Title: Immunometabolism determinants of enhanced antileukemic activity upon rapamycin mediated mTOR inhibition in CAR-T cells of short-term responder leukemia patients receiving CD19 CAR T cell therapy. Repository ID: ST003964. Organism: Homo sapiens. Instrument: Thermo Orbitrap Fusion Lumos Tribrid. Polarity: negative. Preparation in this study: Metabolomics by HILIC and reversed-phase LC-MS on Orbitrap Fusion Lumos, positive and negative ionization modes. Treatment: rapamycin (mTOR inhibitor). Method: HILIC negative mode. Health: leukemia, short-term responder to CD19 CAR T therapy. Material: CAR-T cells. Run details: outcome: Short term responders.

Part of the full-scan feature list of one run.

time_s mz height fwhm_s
642 294.0510 2.5e5 4
642 290.0039 2.2e5 3
642 409.1120 2.1e5 3
642 76.0484 2.0e5 3
642 460.0671 1.7e5 4
642 261.0529 1.5e5 3
642 118.0259 1.4e5 4
642 619.0922 1.3e5 3
642 597.1104 1.3e5 3
642 431.0940 1.3e5 3
642 641.0750 1.1e5 3
642 416.1034 9.3e4 3
642 220.9697 9.0e4 2
642 159.0663 7.9e4 6
642 604.1018 6.8e4 3
642 626.0836 6.0e4 3
642 648.0649 5.8e4 4
642 119.6257 4.9e4 3
642 218.9429 4.3e4 3
643 263.0655 4.3e4 3
644 292.0416 7.5e4 6
644 129.0387 2.3e5 6
644 116.9286 1.0e5 6
644 302.0005 4.3e4 4
644 542.0704 4.1e4 4
645 213.0129 2.6e5 3
645 119.0351 5.2e5 3
645 124.0074 1.9e5 6
645 94.9806 1.8e5 3
645 553.0422 1.3e5 4
645 72.9931 1.2e5 3
645 635.0455 6.5e4 4
646 124.1219 3.1e5 3
646 129.0193 1.0e5 3
646 159.0299 6.0e4 6
646 237.0617 4.5e4 5
646 179.0382 5.0e5 6
646 191.0674 8.4e4 4
646 321.0739 7.0e4 4
646 278.9975 4.9e4 4
646 141.0307 4.6e4 7
646 257.0154 4.5e4 5
647 87.0088 5.3e5 5
647 291.0074 2.7e5 6
647 141.0115 2.3e5 3
647 373.0106 1.9e5 5
647 156.9909 1.7e5 76
647 194.9887 1.6e5 6
647 633.0362 1.2e5 5
647 323.0442 5.4e4 5
647 222.0302 5.3e4 4
647 114.9205 4.9e4 18
647 197.9632 4.8e4 5
647 85.0044 3.1e5 7
647 551.0328 3.1e5 5
647 112.9226 1.3e5 8
647 239.0596 8.0e4 7
647 280.9974 7.0e4 5
647 197.9938 5.8e4 5
647 76.9700 4.8e4 6
647 120.0167 4.8e4 6
647 310.9020 4.2e4 5
648 143.9913 4.5e5 5
648 141.0105 2.8e5 7
648 254.9610 1.5e5 5
648 116.9725 1.5e5 5
648 223.0272 1.2e5 5
648 455.0138 1.0e5 4
648 537.0170 7.9e4 4
648 358.9461 6.1e4 4
648 154.9961 5.1e4 5
648 715.0395 5.0e4 4
648 178.9838 5.0e4 5
648 129.9758 5.0e4 4
648 522.9524 4.1e4 4
649 119.0350 5.3e5 3
649 232.9247 3.0e5 5
649 256.9611 1.8e5 5
649 154.9474 1.5e5 5
649 121.0297 1.4e5 5
649 232.9789 1.0e5 5
649 173.9575 7.6e4 6
649 314.9280 6.3e4 4
649 440.9493 5.7e4 4
649 292.8915 5.7e4 5
649 299.0063 5.1e4 5
649 222.0554 1.9e5 3
649 96.9763 1.7e5 11
649 174.9544 6.1e4 5
649 267.0657 5.5e4 7
649 233.9242 5.2e4 5
649 157.9708 5.2e4 5
649 292.9458 5.0e4 5
649 250.9816 5.0e4 3
650 419.0620 2.8e5 3
650 102.0276 1.9e5 2
650 501.0653 1.5e5 2
650 123.0483 1.1e5 2
650 503.0743 1.0e5 2
650 583.0684 8.3e4 2
